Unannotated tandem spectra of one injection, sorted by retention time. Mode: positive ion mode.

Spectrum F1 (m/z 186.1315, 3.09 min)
75.0266 (int. 23);
84.9627 (int. 13);
127.0940 (int. 37);
145.1051 (int. 14);
146.0607 (int. 27);
162.0092 (int. 15);
163.1147 (int. 100);
164.1102 (int. 12);
165.1096 (int. 16);
181.9897 (int. 12)

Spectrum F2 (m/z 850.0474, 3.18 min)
120.0826 (int. 5);
157.0144 (int. 7);
205.1106 (int. 5);
227.9256 (int. 6);
319.9371 (int. 6);
433.1228 (int. 5);
675.9758 (int. 12);
807.9996 (int. 100);
809.0074 (int. 10);
850.0439 (int. 12)

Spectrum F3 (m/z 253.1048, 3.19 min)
109.1008 (int. 12);
123.0412 (int. 100);
137.0553 (int. 40);
165.0494 (int. 15);
179.0676 (int. 38);
206.1615 (int. 16);
224.0143 (int. 14);
229.0300 (int. 14);
243.0309 (int. 13);
253.1063 (int. 34)

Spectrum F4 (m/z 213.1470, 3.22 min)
81.0692 (int. 6);
113.0582 (int. 7);
134.0611 (int. 7);
143.9989 (int. 6);
154.0470 (int. 6);
161.0082 (int. 7);
195.0255 (int. 8);
201.0739 (int. 6);
205.0751 (int. 9);
213.1450 (int. 100)

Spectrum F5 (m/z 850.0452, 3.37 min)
99.0430 (int. 9);
155.0707 (int. 11);
236.9600 (int. 9);
245.9335 (int. 21);
655.9665 (int. 18);
675.9791 (int. 14);
808.0002 (int. 100);
808.9955 (int. 10);
809.0347 (int. 10);
850.0363 (int. 12)

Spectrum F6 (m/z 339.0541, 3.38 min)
85.0673 (int. 22);
136.0766 (int. 23);
141.0726 (int. 27);
159.0890 (int. 29);
167.8149 (int. 21);
277.2224 (int. 21);
287.1164 (int. 23);
337.1577 (int. 45);
337.2054 (int. 25);
339.0511 (int. 100)

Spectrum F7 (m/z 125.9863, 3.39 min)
82.9818 (int. 6);
84.9597 (int. 100);
97.0290 (int. 4);
102.9532 (int. 4);
111.9932 (int. 5);
115.9416 (int. 5)

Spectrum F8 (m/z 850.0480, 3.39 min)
120.0796 (int. 7);
155.9813 (int. 6);
210.9195 (int. 6);
227.9276 (int. 19);
228.9108 (int. 5);
232.9205 (int. 9);
299.9327 (int. 7);
675.9818 (int. 12);
808.0008 (int. 100);
809.0065 (int. 22)

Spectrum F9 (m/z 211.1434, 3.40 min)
84.9594 (int. 14);
99.0807 (int. 8);
122.0731 (int. 9);
125.0055 (int. 11);
125.9849 (int. 12);
127.0057 (int. 10);
129.0367 (int. 9);
138.1363 (int. 9);
190.0018 (int. 10);
211.1429 (int. 100)

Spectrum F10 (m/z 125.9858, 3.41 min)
84.9590 (int. 100);
86.0178 (int. 10);
90.9444 (int. 7);
102.9871 (int. 6);
107.0597 (int. 10);
109.0208 (int. 8);
111.0247 (int. 8);
115.0447 (int. 7);
115.9650 (int. 10)

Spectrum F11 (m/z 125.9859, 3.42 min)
84.9599 (int. 100);
90.0535 (int. 4);
95.9914 (int. 7);
97.9917 (int. 6);
102.9643 (int. 6);
108.0445 (int. 4);
112.9904 (int. 3);
115.9598 (int. 4);
117.9587 (int. 3);
125.9856 (int. 5)

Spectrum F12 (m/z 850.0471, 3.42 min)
164.9572 (int. 10);
228.9080 (int. 13);
245.9402 (int. 11);
297.9321 (int. 7);
299.9289 (int. 7);
655.9841 (int. 7);
675.9875 (int. 12);
807.9968 (int. 100);
809.0052 (int. 21);
850.0462 (int. 22)

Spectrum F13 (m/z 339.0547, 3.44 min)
86.0934 (int. 10);
123.1169 (int. 9);
169.0731 (int. 10);
179.0681 (int. 4);
179.1238 (int. 6);
188.0721 (int. 6);
209.0799 (int. 11);
337.1270 (int. 7);
337.2395 (int. 5);
339.0554 (int. 100)

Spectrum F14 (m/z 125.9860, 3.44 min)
84.9358 (int. 13);
84.9592 (int. 100);
102.9684 (int. 15);
105.0203 (int. 12);
108.0423 (int. 12)

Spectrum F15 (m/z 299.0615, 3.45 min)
191.0006 (int. 8);
207.0333 (int. 6);
248.9868 (int. 10);
265.0199 (int. 12);
266.9975 (int. 12);
281.0535 (int. 45);
282.0494 (int. 8);
283.0294 (int. 12);
283.0461 (int. 12);
299.0623 (int. 100)

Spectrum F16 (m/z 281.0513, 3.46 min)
123.0747 (int. 26);
179.0040 (int. 22);
190.9988 (int. 44);
192.9800 (int. 24);
207.0326 (int. 22);
221.1425 (int. 21);
265.0209 (int. 27);
267.0015 (int. 100);
267.9981 (int. 22);
281.0489 (int. 42)

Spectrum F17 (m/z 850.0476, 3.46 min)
175.9884 (int. 14);
229.9190 (int. 7);
236.9633 (int. 9);
247.9306 (int. 14);
325.1356 (int. 8);
543.9603 (int. 7);
675.9747 (int. 14);
808.0021 (int. 100);
809.0086 (int. 11);
850.0452 (int. 15)

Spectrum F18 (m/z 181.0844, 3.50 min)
75.0245 (int. 16);
114.9512 (int. 14);
130.9830 (int. 7);
133.0168 (int. 6);
140.0139 (int. 21);
148.9944 (int. 7);
149.0190 (int. 29);
158.0251 (int. 100);
159.0235 (int. 10);
167.0299 (int. 43)

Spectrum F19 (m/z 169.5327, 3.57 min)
109.0632 (int. 18);
130.9801 (int. 27);
149.0202 (int. 38);
149.0444 (int. 22);
150.9685 (int. 19);
151.0252 (int. 34);
158.0264 (int. 100);
159.0224 (int. 28);
167.0269 (int. 62);
168.0301 (int. 26)

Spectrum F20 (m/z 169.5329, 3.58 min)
75.0251 (int. 15);
114.9506 (int. 7);
130.9849 (int. 7);
140.0120 (int. 13);
149.0192 (int. 27);
158.0242 (int. 100);
159.0253 (int. 10);
160.0206 (int. 8);
167.0301 (int. 71);
168.0286 (int. 7)

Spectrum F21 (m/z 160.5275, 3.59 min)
75.0262 (int. 21);
114.9522 (int. 36);
130.9846 (int. 6);
132.9641 (int. 7);
133.0088 (int. 9);
140.0135 (int. 33);
149.0205 (int. 42);
151.0267 (int. 5);
158.0245 (int. 100);
159.0231 (int. 28)

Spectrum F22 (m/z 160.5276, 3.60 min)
75.0253 (int. 7);
114.9507 (int. 11);
132.9632 (int. 8);
140.0158 (int. 11);
141.0178 (int. 6);
149.0189 (int. 26);
149.0475 (int. 7);
150.0180 (int. 6);
158.0254 (int. 100);
159.0210 (int. 14)

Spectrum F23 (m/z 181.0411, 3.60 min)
75.0254 (int. 18);
123.0774 (int. 4);
132.9631 (int. 3);
140.0148 (int. 22);
149.0202 (int. 29);
151.0216 (int. 4);
158.0251 (int. 100);
159.0239 (int. 12);
167.0300 (int. 45);
168.0280 (int. 5)

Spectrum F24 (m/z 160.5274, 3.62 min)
75.0263 (int. 19);
114.9509 (int. 10);
132.9625 (int. 16);
133.0128 (int. 6);
140.0143 (int. 12);
149.0215 (int. 11);
151.0194 (int. 5);
158.0247 (int. 100);
158.0579 (int. 4);
159.0198 (int. 8)

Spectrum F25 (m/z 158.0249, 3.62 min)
75.0250 (int. 24);
100.9879 (int. 15);
114.9515 (int. 100);
115.9628 (int. 21);
130.9803 (int. 25);
134.0585 (int. 13);
139.1147 (int. 16);
149.0217 (int. 14);
151.0232 (int. 32);
158.0233 (int. 52)

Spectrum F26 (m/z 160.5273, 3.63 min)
75.0248 (int. 29);
114.9513 (int. 16);
130.9833 (int. 16);
132.9620 (int. 12);
133.0147 (int. 8);
140.0117 (int. 10);
149.0208 (int. 12);
150.0166 (int. 9);
158.0236 (int. 100);
159.0249 (int. 20)

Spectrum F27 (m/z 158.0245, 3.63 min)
113.9639 (int. 18);
114.9531 (int. 82);
129.9536 (int. 14);
130.9835 (int. 41);
140.1063 (int. 29);
141.0019 (int. 18);
148.9927 (int. 20);
149.0203 (int. 32);
153.9637 (int. 12);
158.0225 (int. 100)

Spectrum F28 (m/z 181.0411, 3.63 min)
75.0251 (int. 18);
140.0140 (int. 25);
148.9933 (int. 6);
149.0201 (int. 37);
149.0439 (int. 7);
150.0166 (int. 6);
151.0226 (int. 8);
158.0251 (int. 100);
167.0296 (int. 41);
168.0307 (int. 6)

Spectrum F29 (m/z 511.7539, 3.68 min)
109.1010 (int. 13);
124.9917 (int. 13);
170.9964 (int. 16);
201.0057 (int. 17);
481.0861 (int. 13);
491.2337 (int. 26);
491.7434 (int. 15);
500.2436 (int. 100);
500.7474 (int. 67);
501.2433 (int. 18)

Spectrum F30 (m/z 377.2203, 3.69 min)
114.9500 (int. 15);
151.0295 (int. 8);
278.9608 (int. 9);
281.0009 (int. 9);
296.9704 (int. 11);
314.9998 (int. 9);
315.0537 (int. 10);
319.9868 (int. 8);
337.9957 (int. 9);
377.2178 (int. 100)

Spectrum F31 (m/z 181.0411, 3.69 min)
75.0259 (int. 18);
114.9510 (int. 11);
123.0818 (int. 8);
130.9834 (int. 12);
133.0172 (int. 8);
140.0158 (int. 12);
149.0198 (int. 38);
158.0252 (int. 100);
159.0241 (int. 8);
167.0304 (int. 46)

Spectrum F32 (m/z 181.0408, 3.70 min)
75.0249 (int. 13);
130.9825 (int. 15);
132.9622 (int. 7);
140.0140 (int. 17);
149.0190 (int. 19);
149.0464 (int. 7);
158.0249 (int. 100);
159.0223 (int. 6);
167.0296 (int. 35);
168.0295 (int. 8)

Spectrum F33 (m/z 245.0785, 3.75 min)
110.0706 (int. 12);
119.9955 (int. 13);
120.0332 (int. 10);
122.0678 (int. 13);
124.0922 (int. 11);
143.9988 (int. 10);
158.0226 (int. 11);
174.0864 (int. 11);
227.1498 (int. 12);
245.0812 (int. 100)

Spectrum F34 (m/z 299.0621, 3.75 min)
178.9649 (int. 34);
196.9682 (int. 15);
222.9346 (int. 20);
240.9487 (int. 19);
250.9680 (int. 54);
266.9990 (int. 88);
268.9793 (int. 81);
278.9736 (int. 19);
285.0088 (int. 100);
286.0065 (int. 38)

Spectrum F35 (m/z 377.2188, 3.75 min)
91.0525 (int. 5);
130.9819 (int. 10);
294.9172 (int. 5);
315.0415 (int. 12);
317.0313 (int. 5);
337.9804 (int. 7);
338.0028 (int. 6);
338.9708 (int. 6);
338.9981 (int. 6);
377.2148 (int. 100)

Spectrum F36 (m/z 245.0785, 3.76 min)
109.0627 (int. 7);
124.0833 (int. 9);
137.0924 (int. 10);
139.1103 (int. 8);
143.0860 (int. 8);
151.1090 (int. 7);
157.0284 (int. 10);
171.0205 (int. 7);
218.0538 (int. 11);
245.0791 (int. 100)

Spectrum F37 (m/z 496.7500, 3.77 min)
120.0792 (int. 14);
170.9965 (int. 12);
185.0105 (int. 12);
305.0172 (int. 13);
412.2087 (int. 12);
476.2362 (int. 47);
476.7336 (int. 13);
485.2409 (int. 100);
485.7421 (int. 73);
486.2406 (int. 32)

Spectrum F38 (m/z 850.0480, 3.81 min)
227.9244 (int. 7);
234.9637 (int. 6);
431.9494 (int. 6);
479.0085 (int. 6);
563.9753 (int. 7);
655.9793 (int. 6);
675.9803 (int. 10);
807.9978 (int. 100);
808.9991 (int. 19);
850.0405 (int. 19)

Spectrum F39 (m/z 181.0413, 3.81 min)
75.0255 (int. 32);
130.9845 (int. 14);
140.0144 (int. 13);
141.0124 (int. 6);
149.0184 (int. 38);
149.0462 (int. 10);
150.9730 (int. 6);
158.0255 (int. 100);
159.0282 (int. 9);
167.0294 (int. 33)

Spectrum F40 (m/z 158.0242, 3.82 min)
75.0253 (int. 10);
89.9489 (int. 11);
114.9536 (int. 21);
129.0537 (int. 11);
129.0687 (int. 14);
130.0621 (int. 10);
134.0166 (int. 15);
135.0522 (int. 13);
135.9479 (int. 11);
158.0247 (int. 100)

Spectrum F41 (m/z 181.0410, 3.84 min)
75.0250 (int. 20);
97.9691 (int. 6);
114.9532 (int. 8);
133.0127 (int. 7);
140.0123 (int. 13);
149.0176 (int. 23);
158.0250 (int. 100);
159.0246 (int. 11);
167.0296 (int. 38);
168.0272 (int. 15)

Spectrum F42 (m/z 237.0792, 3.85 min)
191.0029 (int. 38);
193.0172 (int. 100);
209.0112 (int. 81);
210.0141 (int. 30);
211.0260 (int. 37);
212.0269 (int. 23);
225.0424 (int. 28);
226.0424 (int. 39);
227.0248 (int. 42);
237.0804 (int. 44)

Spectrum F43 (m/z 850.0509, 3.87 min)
183.0350 (int. 7);
210.9276 (int. 7);
235.9757 (int. 11);
245.9330 (int. 12);
246.9240 (int. 8);
543.9556 (int. 12);
676.9869 (int. 9);
808.0002 (int. 100);
809.0047 (int. 15);
847.4390 (int. 10)

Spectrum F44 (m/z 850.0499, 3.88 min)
173.9923 (int. 7);
215.9719 (int. 6);
232.9178 (int. 10);
247.9325 (int. 7);
412.9329 (int. 8);
460.9917 (int. 8);
675.9816 (int. 9);
807.9987 (int. 100);
809.0288 (int. 12);
850.0546 (int. 13)

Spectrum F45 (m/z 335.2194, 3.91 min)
99.0792 (int. 6);
108.0900 (int. 4);
130.9848 (int. 5);
184.0522 (int. 5);
223.0539 (int. 6);
234.1422 (int. 6);
291.1222 (int. 6);
333.1678 (int. 5);
333.2060 (int. 17);
335.2188 (int. 100)

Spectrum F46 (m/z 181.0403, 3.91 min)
75.0254 (int. 48);
91.0552 (int. 19);
95.0873 (int. 17);
114.9508 (int. 25);
123.0784 (int. 29);
140.0153 (int. 29);
149.0206 (int. 16);
158.0241 (int. 100);
167.0313 (int. 25);
176.0309 (int. 17)

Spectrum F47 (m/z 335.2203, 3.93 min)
127.0400 (int. 6);
140.0622 (int. 6);
145.0604 (int. 7);
164.9779 (int. 6);
170.0806 (int. 6);
262.2166 (int. 6);
326.1628 (int. 7);
331.1281 (int. 7);
333.2007 (int. 7);
335.2181 (int. 100)

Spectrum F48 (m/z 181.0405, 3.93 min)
75.0253 (int. 22);
91.0595 (int. 10);
97.9681 (int. 12);
114.9523 (int. 11);
140.0151 (int. 11);
149.0210 (int. 18);
150.0177 (int. 11);
158.0259 (int. 51);
167.0304 (int. 100);
168.0226 (int. 27)

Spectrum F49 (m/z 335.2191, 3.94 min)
86.0960 (int. 7);
109.0651 (int. 11);
149.0581 (int. 7);
169.0951 (int. 7);
213.0404 (int. 8);
226.0560 (int. 7);
278.1369 (int. 9);
297.0348 (int. 7);
333.1778 (int. 11);
335.2226 (int. 100)

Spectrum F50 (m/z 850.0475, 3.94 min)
245.9364 (int. 7);
246.9230 (int. 7);
299.9259 (int. 11);
451.9547 (int. 5);
499.2562 (int. 6);
675.9829 (int. 11);
807.9172 (int. 5);
808.0002 (int. 100);
809.0037 (int. 18);
850.0563 (int. 9)

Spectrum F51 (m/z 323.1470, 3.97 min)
88.0237 (int. 19);
107.0843 (int. 14);
114.9554 (int. 17);
148.9939 (int. 27);
168.0800 (int. 16);
251.1138 (int. 39);
279.0240 (int. 14);
297.0342 (int. 65);
315.0428 (int. 22);
323.1486 (int. 100)

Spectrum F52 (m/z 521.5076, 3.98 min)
177.9830 (int. 22);
366.0879 (int. 21);
367.1873 (int. 20);
442.4811 (int. 71);
451.4897 (int. 51);
451.9871 (int. 19);
480.4864 (int. 39);
498.4980 (int. 100);
499.0020 (int. 22);
507.4987 (int. 48)

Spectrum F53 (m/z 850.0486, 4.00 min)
175.9862 (int. 5);
212.9156 (int. 5);
245.9407 (int. 7);
299.9286 (int. 6);
325.1538 (int. 5);
655.9833 (int. 7);
675.9861 (int. 6);
807.9985 (int. 100);
809.0008 (int. 15);
850.0430 (int. 15)

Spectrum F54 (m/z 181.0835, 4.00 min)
114.0310 (int. 16);
114.9505 (int. 33);
123.0396 (int. 20);
123.0808 (int. 40);
125.0659 (int. 16);
134.9928 (int. 16);
149.0219 (int. 26);
158.0257 (int. 95);
167.0318 (int. 15);
181.0839 (int. 100)

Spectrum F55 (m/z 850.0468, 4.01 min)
227.9231 (int. 8);
245.9349 (int. 10);
248.9137 (int. 11);
299.9242 (int. 10);
563.9611 (int. 7);
635.9629 (int. 6);
675.9702 (int. 14);
807.9998 (int. 100);
808.9882 (int. 10);
850.0410 (int. 8)

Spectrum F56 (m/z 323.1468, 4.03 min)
130.9837 (int. 9);
263.0576 (int. 14);
285.0153 (int. 17);
297.0292 (int. 18);
298.0350 (int. 9);
301.0030 (int. 8);
315.0422 (int. 22);
321.1711 (int. 10);
321.2422 (int. 13);
323.1464 (int. 100)

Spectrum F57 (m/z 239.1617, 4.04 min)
128.9275 (int. 18);
136.1196 (int. 21);
161.1319 (int. 16);
165.0851 (int. 22);
178.9981 (int. 17);
191.0001 (int. 39);
201.9024 (int. 15);
207.0331 (int. 23);
225.0414 (int. 43);
239.1618 (int. 100)

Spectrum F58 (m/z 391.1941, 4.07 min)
98.9745 (int. 4);
139.0052 (int. 4);
155.0147 (int. 4);
207.0303 (int. 4);
211.0800 (int. 8);
303.1045 (int. 4);
359.1665 (int. 18);
374.1886 (int. 33);
375.1960 (int. 7);
391.1937 (int. 100)

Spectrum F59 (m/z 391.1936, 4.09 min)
139.0052 (int. 18);
149.0431 (int. 17);
164.0297 (int. 24);
167.0535 (int. 17);
187.1431 (int. 15);
225.0410 (int. 23);
232.9953 (int. 26);
359.1602 (int. 26);
389.2237 (int. 19);
391.1927 (int. 100)

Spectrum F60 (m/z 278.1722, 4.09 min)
84.0793 (int. 73);
100.9934 (int. 92);
123.1189 (int. 73);
137.0943 (int. 75);
149.0212 (int. 73);
196.9904 (int. 76);
218.1021 (int. 75);
262.0695 (int. 84);
262.1240 (int. 100);
267.9130 (int. 78)

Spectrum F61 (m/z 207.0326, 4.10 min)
84.9575 (int. 32);
143.9985 (int. 22);
147.0304 (int. 18);
149.0253 (int. 18);
162.9686 (int. 29);
190.9999 (int. 100);
192.0018 (int. 35);
192.9973 (int. 17);
196.9732 (int. 23);
207.0336 (int. 99)

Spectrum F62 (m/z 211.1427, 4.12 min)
84.9583 (int. 23);
97.0976 (int. 13);
111.1142 (int. 15);
121.0628 (int. 14);
141.9617 (int. 17);
150.1075 (int. 16);
151.1474 (int. 14);
153.9668 (int. 17);
198.0036 (int. 17);
211.1433 (int. 100)

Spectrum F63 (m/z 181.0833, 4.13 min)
75.0252 (int. 47);
95.9725 (int. 15);
123.0843 (int. 48);
133.0410 (int. 17);
140.0119 (int. 34);
141.9553 (int. 25);
149.0184 (int. 36);
158.0244 (int. 100);
167.0298 (int. 71);
168.0275 (int. 18)

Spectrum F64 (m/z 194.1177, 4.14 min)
81.0681 (int. 12);
92.9495 (int. 16);
99.9858 (int. 15);
107.0474 (int. 20);
109.9542 (int. 13);
127.0083 (int. 13);
135.0446 (int. 43);
151.0942 (int. 15);
153.0876 (int. 13);
194.1160 (int. 100)

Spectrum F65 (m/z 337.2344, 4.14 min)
149.0544 (int. 9);
159.0159 (int. 9);
179.0692 (int. 9);
185.0930 (int. 9);
202.1085 (int. 15);
209.0767 (int. 9);
269.0668 (int. 10);
335.1856 (int. 21);
335.2177 (int. 22);
337.2327 (int. 100)

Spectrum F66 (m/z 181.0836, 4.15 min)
75.0268 (int. 18);
97.9691 (int. 19);
123.0422 (int. 32);
123.0800 (int. 17);
140.0118 (int. 18);
158.0253 (int. 100);
159.0232 (int. 28);
159.9674 (int. 26);
167.0313 (int. 29);
181.0848 (int. 42)

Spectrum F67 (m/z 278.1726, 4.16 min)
107.0818 (int. 6);
117.0720 (int. 8);
132.9693 (int. 9);
155.0450 (int. 7);
160.9975 (int. 7);
170.0632 (int. 6);
174.0536 (int. 6);
217.1086 (int. 8);
244.0849 (int. 6);
278.1765 (int. 100)

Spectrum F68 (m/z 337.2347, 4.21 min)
84.9605 (int. 14);
93.0694 (int. 9);
94.0678 (int. 9);
113.0585 (int. 9);
115.9512 (int. 10);
230.9789 (int. 9);
254.0165 (int. 10);
314.1457 (int. 9);
335.2222 (int. 10);
337.2326 (int. 100)

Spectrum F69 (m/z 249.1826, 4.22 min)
96.0226 (int. 6);
124.0860 (int. 9);
128.0694 (int. 7);
148.9885 (int. 6);
178.0579 (int. 8);
202.1107 (int. 7);
205.0106 (int. 9);
207.1346 (int. 8);
217.1189 (int. 7);
249.1836 (int. 100)

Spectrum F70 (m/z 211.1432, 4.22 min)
86.0986 (int. 72);
98.0589 (int. 100);
124.0527 (int. 52);
151.1087 (int. 47);
152.1207 (int. 68);
155.1078 (int. 47);
165.0651 (int. 75);
169.0177 (int. 48);
186.9890 (int. 61);
196.1284 (int. 62)

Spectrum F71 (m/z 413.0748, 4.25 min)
119.0844 (int. 5);
137.0562 (int. 5);
209.0751 (int. 7);
238.1420 (int. 4);
239.1700 (int. 4);
252.9632 (int. 4);
411.1010 (int. 6);
411.1495 (int. 5);
411.1975 (int. 4);
413.0759 (int. 100)

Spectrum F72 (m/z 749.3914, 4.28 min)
179.0540 (int. 3);
195.0849 (int. 2);
343.1723 (int. 8);
345.1699 (int. 2);
358.1937 (int. 11);
359.1987 (int. 5);
375.2004 (int. 100);
376.2037 (int. 25);
377.1969 (int. 7)

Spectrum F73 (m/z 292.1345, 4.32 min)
81.0696 (int. 60);
83.9750 (int. 60);
99.0439 (int. 60);
117.1123 (int. 68);
157.0131 (int. 78);
184.0572 (int. 82);
205.0812 (int. 69);
214.9375 (int. 80);
215.0315 (int. 100);
233.1194 (int. 72)

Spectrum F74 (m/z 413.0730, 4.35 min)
93.0675 (int. 3);
97.0640 (int. 3);
137.1028 (int. 3);
140.0879 (int. 3);
209.0799 (int. 9);
211.0666 (int. 3);
223.0979 (int. 4);
297.0746 (int. 4);
411.1015 (int. 6);
413.0731 (int. 100)

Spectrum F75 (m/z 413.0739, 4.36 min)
101.0569 (int. 4);
123.0449 (int. 9);
151.0536 (int. 4);
187.0237 (int. 4);
223.0922 (int. 4);
226.0744 (int. 4);
295.2057 (int. 4);
411.0912 (int. 9);
411.2055 (int. 4);
413.0729 (int. 100)

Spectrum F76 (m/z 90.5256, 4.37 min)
77.9974 (int. 40);
78.9979 (int. 8);
79.0163 (int. 36);
81.9371 (int. 15);
82.9964 (int. 34);
87.0045 (int. 100);
88.0028 (int. 23);
88.0226 (int. 8)

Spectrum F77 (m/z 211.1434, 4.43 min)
84.9602 (int. 23);
86.0978 (int. 26);
90.8999 (int. 14);
115.0065 (int. 13);
125.9848 (int. 21);
133.0983 (int. 16);
157.0832 (int. 12);
168.0103 (int. 13);
187.0753 (int. 28);
211.1420 (int. 100)

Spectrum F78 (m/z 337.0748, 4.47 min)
123.0806 (int. 9);
171.0648 (int. 4);
225.0561 (int. 6);
225.1064 (int. 4);
282.0481 (int. 5);
299.0583 (int. 5);
335.1515 (int. 6);
335.1834 (int. 5);
335.2213 (int. 7);
337.0754 (int. 100)

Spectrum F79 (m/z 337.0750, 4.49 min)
187.0274 (int. 5);
190.9995 (int. 4);
207.0319 (int. 5);
223.0653 (int. 5);
225.0433 (int. 4);
227.0406 (int. 4);
265.0184 (int. 5);
281.0511 (int. 6);
299.0605 (int. 10);
337.0753 (int. 100)

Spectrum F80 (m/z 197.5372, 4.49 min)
75.0252 (int. 28);
114.9513 (int. 28);
130.9828 (int. 15);
132.9635 (int. 10);
133.0131 (int. 13);
186.0293 (int. 100);
187.0287 (int. 26);
188.9711 (int. 15);
195.0339 (int. 66);
196.0287 (int. 15)

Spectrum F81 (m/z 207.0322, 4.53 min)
118.9967 (int. 6);
133.0139 (int. 8);
162.9700 (int. 4);
164.9858 (int. 7);
178.9631 (int. 6);
189.0215 (int. 6);
191.0009 (int. 68);
192.0015 (int. 14);
196.9747 (int. 3);
207.0323 (int. 100)

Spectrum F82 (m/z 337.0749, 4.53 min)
186.0287 (int. 5);
187.0277 (int. 4);
191.0014 (int. 4);
207.0329 (int. 4);
223.0627 (int. 4);
225.0441 (int. 4);
281.0505 (int. 10);
299.0617 (int. 14);
300.0666 (int. 3);
337.0759 (int. 100)

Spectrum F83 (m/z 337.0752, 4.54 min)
186.0285 (int. 4);
187.0272 (int. 3);
195.0344 (int. 4);
196.0319 (int. 3);
223.0646 (int. 4);
225.0420 (int. 3);
281.0512 (int. 7);
299.0617 (int. 13);
300.0656 (int. 3);
337.0757 (int. 100)

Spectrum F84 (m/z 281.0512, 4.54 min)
179.0000 (int. 15);
191.0009 (int. 28);
205.0170 (int. 21);
207.0334 (int. 24);
225.0435 (int. 19);
248.9883 (int. 68);
265.0199 (int. 48);
266.0217 (int. 18);
266.9999 (int. 57);
281.0515 (int. 100)

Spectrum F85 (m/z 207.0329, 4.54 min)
75.0269 (int. 5);
133.0138 (int. 9);
160.9547 (int. 5);
164.9860 (int. 7);
176.9846 (int. 4);
189.0219 (int. 5);
191.0010 (int. 85);
191.9997 (int. 13);
193.0000 (int. 7);
207.0326 (int. 100)

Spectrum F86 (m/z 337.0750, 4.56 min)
186.0293 (int. 2);
223.0642 (int. 3);
224.0370 (int. 2);
225.0417 (int. 2);
225.0617 (int. 2);
281.0500 (int. 5);
297.0832 (int. 2);
299.0632 (int. 14);
300.0591 (int. 3);
337.0755 (int. 100)

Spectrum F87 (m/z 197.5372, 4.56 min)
75.0257 (int. 16);
114.9523 (int. 11);
130.9869 (int. 5);
148.9954 (int. 6);
186.0291 (int. 100);
187.0270 (int. 13);
188.9686 (int. 7);
190.9979 (int. 7);
195.0333 (int. 32);
196.0343 (int. 8)

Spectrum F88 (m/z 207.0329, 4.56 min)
151.0247 (int. 7);
160.9532 (int. 7);
162.9703 (int. 7);
164.9842 (int. 9);
189.0239 (int. 11);
191.0005 (int. 72);
192.0062 (int. 11);
192.9990 (int. 7);
195.0215 (int. 7);
207.0329 (int. 100)

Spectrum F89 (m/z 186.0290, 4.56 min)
75.0244 (int. 34);
111.0777 (int. 20);
113.0934 (int. 14);
114.9486 (int. 15);
128.9604 (int. 13);
130.9845 (int. 36);
148.9941 (int. 22);
169.0083 (int. 13);
177.0201 (int. 31);
186.0295 (int. 100)

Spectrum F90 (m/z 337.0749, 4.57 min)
187.0302 (int. 3);
196.0345 (int. 3);
207.0339 (int. 2);
225.0598 (int. 2);
281.0516 (int. 5);
282.0501 (int. 3);
299.0653 (int. 10);
300.0631 (int. 3);
335.2198 (int. 3);
337.0753 (int. 100)

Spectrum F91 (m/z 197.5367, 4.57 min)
75.0255 (int. 21);
114.9525 (int. 11);
130.9857 (int. 8);
132.9620 (int. 14);
148.9956 (int. 9);
177.0234 (int. 8);
186.0294 (int. 100);
187.0267 (int. 16);
195.0342 (int. 97);
196.0294 (int. 15)

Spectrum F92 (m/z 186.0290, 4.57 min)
75.0252 (int. 22);
124.0877 (int. 18);
133.0152 (int. 17);
148.9942 (int. 18);
167.0621 (int. 10);
169.0050 (int. 10);
169.0345 (int. 7);
172.9374 (int. 11);
178.9668 (int. 7);
186.0287 (int. 100)

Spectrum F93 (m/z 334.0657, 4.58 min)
186.0304 (int. 22);
191.0010 (int. 20);
195.0347 (int. 18);
207.0320 (int. 50);
208.0321 (int. 14);
223.0644 (int. 100);
224.0651 (int. 23);
225.0439 (int. 67);
281.0513 (int. 13);
299.0616 (int. 16)

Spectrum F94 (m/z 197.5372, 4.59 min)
75.0255 (int. 10);
114.9526 (int. 7);
130.9829 (int. 5);
133.0123 (int. 4);
177.0229 (int. 11);
178.0204 (int. 6);
186.0290 (int. 100);
187.0278 (int. 14);
195.0341 (int. 65);
196.0323 (int. 11)

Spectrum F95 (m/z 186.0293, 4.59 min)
75.0256 (int. 32);
89.9414 (int. 10);
105.0684 (int. 7);
130.9822 (int. 23);
131.9812 (int. 12);
132.9619 (int. 7);
133.0129 (int. 7);
143.9580 (int. 12);
177.0255 (int. 9);
186.0286 (int. 100)

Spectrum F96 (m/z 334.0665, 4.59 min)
186.0321 (int. 22);
191.0011 (int. 25);
195.0345 (int. 18);
207.0330 (int. 65);
209.0233 (int. 17);
223.0635 (int. 100);
224.0631 (int. 17);
225.0441 (int. 58);
281.0539 (int. 13);
299.0624 (int. 22)

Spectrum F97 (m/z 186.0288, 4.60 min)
75.0251 (int. 12);
99.0398 (int. 3);
114.9512 (int. 6);
117.9788 (int. 4);
133.0128 (int. 8);
145.9297 (int. 3);
151.1161 (int. 3);
169.9956 (int. 3);
177.0264 (int. 13);
186.0295 (int. 100)

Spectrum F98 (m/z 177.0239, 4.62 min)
75.0259 (int. 100);
83.9322 (int. 21);
111.9838 (int. 20);
114.9524 (int. 40);
132.0126 (int. 27);
133.0088 (int. 40);
135.0807 (int. 20);
155.0368 (int. 28);
167.0006 (int. 36);
169.9931 (int. 28)

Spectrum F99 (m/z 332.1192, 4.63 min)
186.0283 (int. 13);
191.0001 (int. 13);
195.0342 (int. 23);
207.0325 (int. 54);
223.0652 (int. 100);
224.0645 (int. 21);
225.0426 (int. 68);
264.9670 (int. 11);
281.0522 (int. 11);
299.0620 (int. 37)

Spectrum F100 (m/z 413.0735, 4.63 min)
115.0537 (int. 8);
123.0836 (int. 9);
162.0980 (int. 9);
207.0397 (int. 8);
352.9872 (int. 13);
357.0963 (int. 8);
369.0104 (int. 11);
372.9986 (int. 10);
383.0132 (int. 8);
413.0718 (int. 100)

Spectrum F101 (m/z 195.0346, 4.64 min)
75.0262 (int. 9);
114.9489 (int. 10);
130.9823 (int. 10);
132.9624 (int. 9);
135.0432 (int. 10);
154.0726 (int. 12);
170.9636 (int. 9);
186.0280 (int. 100);
191.0017 (int. 8);
195.0336 (int. 57)

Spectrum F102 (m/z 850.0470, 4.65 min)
227.9232 (int. 10);
228.9156 (int. 6);
245.9342 (int. 11);
259.0327 (int. 5);
337.0884 (int. 6);
675.9919 (int. 11);
676.9866 (int. 7);
807.9940 (int. 100);
809.0099 (int. 23);
850.0427 (int. 10)

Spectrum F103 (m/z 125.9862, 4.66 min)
84.9364 (int. 9);
84.9596 (int. 100);
96.0667 (int. 17);
108.0447 (int. 10);
110.9754 (int. 10);
111.9961 (int. 12);
113.0577 (int. 10);
123.0383 (int. 14)

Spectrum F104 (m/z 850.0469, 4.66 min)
149.9511 (int. 9);
175.9920 (int. 11);
225.9238 (int. 8);
228.9108 (int. 22);
563.9699 (int. 8);
596.6937 (int. 8);
675.9880 (int. 19);
807.9992 (int. 100);
809.0016 (int. 28);
850.0466 (int. 11)

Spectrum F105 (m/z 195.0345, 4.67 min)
75.0294 (int. 15);
109.1004 (int. 14);
114.9537 (int. 14);
115.0070 (int. 11);
130.9793 (int. 14);
132.9608 (int. 10);
133.0117 (int. 16);
177.0202 (int. 9);
186.0297 (int. 100);
195.0347 (int. 58)

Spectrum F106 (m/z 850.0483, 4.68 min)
136.9308 (int. 9);
212.9154 (int. 9);
227.9283 (int. 7);
327.1454 (int. 8);
366.8671 (int. 7);
563.9688 (int. 7);
675.9762 (int. 14);
808.0063 (int. 100);
808.9955 (int. 15);
850.0425 (int. 15)

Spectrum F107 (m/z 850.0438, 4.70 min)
139.0075 (int. 10);
153.0032 (int. 6);
212.9133 (int. 9);
227.9274 (int. 12);
243.9455 (int. 6);
339.9400 (int. 5);
675.9703 (int. 10);
808.0013 (int. 100);
809.0109 (int. 16);
850.0460 (int. 10)

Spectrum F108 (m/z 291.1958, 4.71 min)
84.0794 (int. 15);
116.0532 (int. 17);
128.0620 (int. 18);
163.0271 (int. 21);
195.0357 (int. 39);
201.1260 (int. 18);
203.1095 (int. 31);
249.1879 (int. 100);
250.1869 (int. 69);
291.1959 (int. 94)

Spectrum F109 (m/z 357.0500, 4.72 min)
123.0414 (int. 79);
145.0504 (int. 97);
191.0022 (int. 85);
265.0293 (int. 79);
297.0869 (int. 53);
299.0621 (int. 88);
300.0571 (int. 49);
324.9869 (int. 58);
341.0177 (int. 100);
342.0117 (int. 70)

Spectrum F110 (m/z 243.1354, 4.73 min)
79.0547 (int. 6);
125.1361 (int. 7);
133.0996 (int. 6);
161.0945 (int. 6);
175.0309 (int. 6);
177.9782 (int. 7);
186.0360 (int. 11);
197.0796 (int. 6);
221.0378 (int. 7);
243.1368 (int. 100)

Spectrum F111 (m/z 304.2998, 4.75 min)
80.0314 (int. 9);
91.0519 (int. 38);
92.0585 (int. 7);
119.0863 (int. 10);
123.1054 (int. 7);
159.0960 (int. 9);
202.1060 (int. 12);
212.2394 (int. 28);
284.2990 (int. 7);
304.3029 (int. 100)

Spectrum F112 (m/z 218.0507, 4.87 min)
114.9530 (int. 16);
177.0242 (int. 31);
186.0296 (int. 63);
188.0178 (int. 14);
188.9713 (int. 11);
195.0349 (int. 85);
196.0245 (int. 49);
204.0392 (int. 100);
205.0304 (int. 15);
206.0208 (int. 15)

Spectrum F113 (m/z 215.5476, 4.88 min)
114.9507 (int. 22);
133.9181 (int. 14);
177.0260 (int. 22);
186.0269 (int. 82);
187.0187 (int. 38);
195.0396 (int. 33);
196.0238 (int. 26);
197.1778 (int. 14);
204.0404 (int. 100);
208.0310 (int. 13)

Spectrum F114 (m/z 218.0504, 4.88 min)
91.0573 (int. 12);
114.9543 (int. 12);
178.0262 (int. 11);
186.0305 (int. 66);
187.0208 (int. 35);
195.0368 (int. 51);
196.0279 (int. 46);
204.0378 (int. 100);
205.0340 (int. 18);
207.0433 (int. 13)

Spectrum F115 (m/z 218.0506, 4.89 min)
177.0247 (int. 15);
178.9807 (int. 10);
186.0290 (int. 100);
187.0215 (int. 22);
188.0109 (int. 12);
195.0344 (int. 56);
196.0282 (int. 32);
197.0216 (int. 14);
204.0386 (int. 65);
205.0381 (int. 32)

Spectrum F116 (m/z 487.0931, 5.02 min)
97.0673 (int. 4);
177.0900 (int. 4);
227.0385 (int. 7);
245.1093 (int. 4);
248.0955 (int. 5);
252.0651 (int. 4);
334.7154 (int. 4);
418.0193 (int. 7);
485.1071 (int. 8);
487.0929 (int. 100)

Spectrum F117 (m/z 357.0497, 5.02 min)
77.0058 (int. 22);
109.0968 (int. 25);
139.0059 (int. 25);
209.0792 (int. 27);
268.0522 (int. 22);
299.0552 (int. 24);
325.9889 (int. 27);
341.0172 (int. 100);
342.0074 (int. 26);
343.0005 (int. 42)

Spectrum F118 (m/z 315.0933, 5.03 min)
191.0010 (int. 49);
207.0324 (int. 94);
208.0342 (int. 16);
209.0179 (int. 20);
223.0644 (int. 80);
224.0668 (int. 24);
225.0430 (int. 100);
226.0437 (int. 23);
281.0511 (int. 18);
299.0630 (int. 21)

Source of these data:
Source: Eggerthella lenta
MS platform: maXis
Preparation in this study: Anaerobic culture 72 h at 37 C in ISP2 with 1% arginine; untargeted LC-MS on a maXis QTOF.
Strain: 326I6NA
Medium: ISP2 with 1% arginine
Method: maXis
Setting: anaerobic, 37 C
Time: 72 h
Data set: UCSF E lenta cultures of 30 isolates
